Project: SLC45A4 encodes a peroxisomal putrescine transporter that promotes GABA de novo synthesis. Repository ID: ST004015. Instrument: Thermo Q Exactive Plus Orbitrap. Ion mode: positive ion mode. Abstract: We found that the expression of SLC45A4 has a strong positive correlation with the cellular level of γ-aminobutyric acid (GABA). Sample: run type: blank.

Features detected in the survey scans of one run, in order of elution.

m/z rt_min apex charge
143.081 1.70 3.1e4 -
556.172 1.70 2.8e4 -
95.061 1.70 2.8e4 -
166.107 1.70 2.7e4 -
115.075 1.70 2.6e4 -
347.958 1.70 4.4e4 -
680.478 1.71 3.0e4 -
162.005 1.71 2.9e4 -
703.212 1.71 2.8e4 -
313.234 1.71 2.6e4 -
508.187 1.71 2.5e4 -
75.100 1.71 2.5e4 -
394.289 1.71 3.1e4 -
239.018 1.72 4.7e4 -
176.023 1.72 3.0e4 -
269.208 1.72 2.6e4 -
249.967 1.73 3.4e4 -
582.206 1.73 2.9e4 -
200.200 1.73 2.7e4 -
257.099 1.73 2.7e4 -
222.112 1.73 2.5e4 -
238.936 1.74 4.1e4 -
316.226 1.74 2.9e4 -
138.091 1.75 2.7e4 -
449.336 1.76 2.3e4 -
305.948 1.76 2.3e4 -
423.944 1.76 4.4e4 -
152.100 1.76 2.2e4 -
362.934 1.77 3.7e4 -
537.877 1.78 3.4e4 -
91.055 1.79 3.0e4 -
134.081 1.79 2.7e4 -
399.177 1.79 2.6e4 -
341.941 1.80 3.6e4 -
321.957 1.80 3.5e4 -
449.336 1.81 2.3e4 -
98.097 1.82 2.2e4 -
366.139 1.83 2.6e4 -
178.035 1.83 3.2e4 -
382.968 1.84 4.1e4 -
